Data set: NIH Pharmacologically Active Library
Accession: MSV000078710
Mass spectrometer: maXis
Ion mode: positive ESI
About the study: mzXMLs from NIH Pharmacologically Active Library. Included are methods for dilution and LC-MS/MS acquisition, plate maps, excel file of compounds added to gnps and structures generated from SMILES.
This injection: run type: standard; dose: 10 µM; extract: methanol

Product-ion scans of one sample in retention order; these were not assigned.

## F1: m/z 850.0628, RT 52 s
Abundant, over 20% at m/z 276.9670 324.0108 369.0700 380.8202 404.7969 409.1332 425.1566 466.7296 543.9503 556.7670 594.0490 627.9822 675.9913 808.0031 808.9822 809.5804.
Less abundant, 5 to 20% at m/z 145.0496 431.9467 472.8813 576.7473.
Low abundance, up to 5% at m/z 304.2450.

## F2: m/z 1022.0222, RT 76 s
Abundant, over 20% at m/z 238.1846 259.1228 454.9167 516.8450 628.0876 682.0265 943.9803 945.0264 945.9692 1015.8990.
Less abundant, 5 to 20% at m/z 190.0555 485.9594 565.2435 600.1141 621.7092 696.2430 706.9182 770.5579 858.1700 922.0526 944.9652 994.0934.

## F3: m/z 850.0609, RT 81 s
Abundant, over 20% at m/z 259.1194 462.8593 497.0918 635.9628 655.9431 664.9196 695.9642 706.6055 731.6471 758.4725 807.9772 808.0109 809.0002 811.3655.
Less abundant, 5 to 20% at m/z 788.9978.

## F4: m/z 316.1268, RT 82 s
Abundant, over 20% at m/z 107.0528 123.0788 126.0196 128.0092 165.0694 188.9321 200.8957 210.0907 217.0420 218.0489 230.0447 243.0686 247.0848 260.0624.
Less abundant, 5 to 20% at m/z 193.0995.

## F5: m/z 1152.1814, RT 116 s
Abundant, over 20% at m/z 231.1501.
Less abundant, 5 to 20% at m/z 63.9981 107.9651 168.9664 232.1565 233.1648 246.7724 365.1657 786.1729 1001.4562 1010.5592 1012.9713.
Low abundance, up to 5% at m/z 910.0179 943.9817.

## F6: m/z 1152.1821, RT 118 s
Abundant, over 20% at m/z 207.1588 231.1441 232.1454 233.7457 238.0497 567.2665 644.8436 759.9930 828.6472 887.0434 1127.0531.
Less abundant, 5 to 20% at m/z 107.9672 954.2401.
Low abundance, up to 5% at m/z 926.6132.

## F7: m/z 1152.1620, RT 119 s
Abundant, over 20% at m/z 80.0784 206.9639 231.1495 916.3023.
Less abundant, 5 to 20% at m/z 107.9588 140.9467 231.2358 232.1564 235.1290 267.9268 516.1620 591.6752 719.6597 843.7542 887.8372 946.8450 950.9282 1007.5175 1016.9335 1045.6953.

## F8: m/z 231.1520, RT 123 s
Abundant, over 20% at m/z 98.0978 104.9485 113.9628 117.0558 122.0602 130.0282 131.0788 132.0399 134.0578 146.0536 147.9164 152.9547 163.9617 165.0722 165.8684 165.8940 201.1104.
Less abundant, 5 to 20% at m/z 183.8539.
Low abundance, up to 5% at m/z 122.1137.

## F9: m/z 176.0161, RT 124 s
Abundant, over 20% at m/z 101.0023 104.9935 138.9564 156.9720.

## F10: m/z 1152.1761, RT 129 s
Abundant, over 20% at m/z 231.1493.
Less abundant, 5 to 20% at m/z 47.0600 79.9911 98.0969 197.0159 231.9382 232.1551 562.7095 663.3961 718.0580 814.4978 822.8976 827.6031 844.6091 865.6485 865.9824 910.5087 1038.5623.
Low abundance, up to 5% at m/z 91.0394 200.9380 1036.0879.

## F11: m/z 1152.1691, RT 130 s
Abundant, over 20% at m/z 98.0950 231.1507 232.1498.
Less abundant, 5 to 20% at m/z 57.0200 231.0571 233.0642 233.1432 662.1155 835.6044 875.7326 893.6400 900.8657 909.6265.
Low abundance, up to 5% at m/z 200.1179.

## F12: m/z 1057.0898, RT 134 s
Abundant, over 20% at m/z 133.9841 136.0712 138.0811 154.0871 328.2202 354.0920 601.7734 609.7482 625.0789 831.7379 850.6483 855.8458 872.9969 943.9918 944.9417 945.0063 945.9962.
Less abundant, 5 to 20% at m/z 120.0332 298.9193 564.9363 759.6251 791.8023.

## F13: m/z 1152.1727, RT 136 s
Abundant, over 20% at m/z 231.1478 232.1493.
Less abundant, 5 to 20% at m/z 98.0989 103.0830 131.9711 132.9883 199.8815 200.1038 231.0843 232.2082 233.0703 543.9229 634.7039 642.7772 698.7974 707.2197 707.7650 725.7053 727.7556 753.7772 818.0579 1015.5244.

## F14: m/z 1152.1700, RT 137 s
Abundant, over 20% at m/z 98.0988 231.1472 231.1809 232.1535.
Less abundant, 5 to 20% at m/z 115.0296 122.0607 189.0223 199.0212 200.1065 230.2106 231.2082 233.7634 468.8689 530.0170 627.6579 878.0304 931.5826 964.4401 969.5648 974.6781.
Low abundance, up to 5% at m/z 356.7892.

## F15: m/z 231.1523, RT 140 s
Abundant, over 20% at m/z 93.9297 94.0667 97.9926 98.0962 99.1011 117.0796 118.0615 131.9759 133.0534 134.0585 141.0579 156.0819 159.0624 166.9828 167.0754 172.0764 172.1114 176.0901 185.0271 186.0804 199.0975 215.0997.

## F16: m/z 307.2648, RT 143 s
Abundant, over 20% at m/z 96.0732 98.0968 122.0607 135.8195 141.0201 170.0625 200.1025 216.9455 231.1486 237.8900 253.9111 256.8851 259.7994.

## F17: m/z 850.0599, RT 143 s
Abundant, over 20% at m/z 187.0549 267.0123 329.2378 335.8068 354.8301 368.9789 376.7381 501.8876 550.7729 563.9528 642.0211 650.7194 698.7402 708.7031 805.6564 807.9830 809.0007.
Less abundant, 5 to 20% at m/z 633.7521 673.6738 676.0005.
Low abundance, up to 5% at m/z 83.9699.

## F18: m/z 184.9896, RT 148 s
Abundant, over 20% at m/z 97.9728 98.9643 100.9588 101.9545 103.9578 106.9932 107.8637 114.9550 116.9713 124.9896 126.9643 128.9365 132.9906 144.9515.

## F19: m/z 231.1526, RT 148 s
Abundant, over 20% at m/z 98.0969 99.0981 122.0575 171.0658 231.1487.
Less abundant, 5 to 20% at m/z 91.0547 94.0609 98.1216 106.0679 120.0463 126.0465 146.0607 160.0739 172.1113 174.0961 175.0929 180.0791 184.9701 198.0904 199.1001 200.0251 207.1271.

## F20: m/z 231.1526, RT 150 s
Abundant, over 20% at m/z 98.0978 107.0529 122.0597 185.0783 200.1072 231.1488.
Less abundant, 5 to 20% at m/z 48.0744 96.0788 116.0545 125.0297 133.9748 146.0602 157.8773 158.0674 159.0648 160.0752 165.9017 171.1075 172.0763 174.0846 178.9324 199.0861.

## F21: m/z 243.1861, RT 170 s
Abundant, over 20% at m/z 102.0911 123.1171 128.1053.
Less abundant, 5 to 20% at m/z 92.0584 95.0887 95.9972 104.0817 104.9648 110.0890 121.9664 124.1200 131.9804 134.9765 151.0432 157.0182 164.9852 176.9413 184.1680.
Low abundance, up to 5% at m/z 128.1422.

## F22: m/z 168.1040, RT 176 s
Abundant, over 20% at m/z 104.0464 122.0595 140.0683.
Less abundant, 5 to 20% at m/z 90.0338 93.0597 94.0607 95.0497 107.0590 110.0491 111.0075 112.0353 123.9525 124.0384 124.0788 125.0450 125.0666.
Low abundance, up to 5% at m/z 141.0647.

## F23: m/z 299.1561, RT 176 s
Abundant, over 20% at m/z 95.0924 103.0203 122.9816 126.0106 135.0435 136.0491 170.0752 188.9567 194.9541 197.0578 198.1238 201.0424 213.9333 216.8982 229.9631 233.9978 268.0992.

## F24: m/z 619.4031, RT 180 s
Abundant, over 20% at m/z 146.0654 184.1698 201.0865 236.1270 238.8977 254.1395 298.2759 310.1993 311.1992 507.4268.
Less abundant, 5 to 20% at m/z 134.9949 171.0813 183.0316 183.0773 185.1758 236.0698 237.1321 238.1477 254.0473 255.1375 257.9290 312.2014.

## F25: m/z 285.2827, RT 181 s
Abundant, over 20% at m/z 71.0679 100.9981 101.0221 122.0608 122.0916 126.0541 134.9741 140.0690 145.0518 145.0785 158.0973 166.0405 167.8840 170.0442 171.1022 202.1057 203.1078 246.7784 273.0659 273.8788.
Less abundant, 5 to 20% at m/z 168.0594 226.0174.

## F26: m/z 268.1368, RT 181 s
Abundant, over 20% at m/z 190.0754 191.0850 219.0795 237.0876.
Less abundant, 5 to 20% at m/z 165.0706 189.0682 192.0877 201.0688 202.0778 220.0806.
Low abundance, up to 5% at m/z 63.8978 72.0292 114.0605 142.1710 146.9376 152.9546 159.9370 172.8667 179.0804 191.0144 237.8653 238.0908.

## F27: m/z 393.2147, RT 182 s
Abundant, over 20% at m/z 125.0052 139.0534 142.9980 144.9947 149.0246 162.0710 179.0043 202.1107 393.2130.
Less abundant, 5 to 20% at m/z 106.0442 138.9642 153.0211 183.1286 201.0849 203.0455 211.9933 240.8274 263.1560 288.0159 307.1790 355.7904 366.8637.

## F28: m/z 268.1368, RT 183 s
Abundant, over 20% at m/z 189.0685 190.0768 191.0853 219.0805 237.0908.
Less abundant, 5 to 20% at m/z 192.0896 201.0679 220.0810.
Low abundance, up to 5% at m/z 165.0707 176.0649 177.0673 179.0821 181.1786 202.0750 205.0610 218.0710 229.0763 238.0954.

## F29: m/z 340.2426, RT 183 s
Abundant, over 20% at m/z 174.1267.
Less abundant, 5 to 20% at m/z 59.0564 89.0490 91.0337 91.0558 91.9057 92.0587 96.0948 117.0732 120.0791 125.0716 146.9908 151.0849 163.0787 167.1227 175.1281 178.0179 184.0376 193.1275 202.1068 209.9814 323.2239.

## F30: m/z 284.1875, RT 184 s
Abundant, over 20% at m/z 69.9316 101.0203 102.0907 121.1042 122.0962 123.1154 124.0037 126.0542 128.1063 138.9151 144.0665 145.0474 146.0500 171.1024 183.9728 184.1321 202.1076 208.1110 217.9435 219.0703 227.1400 246.1539.
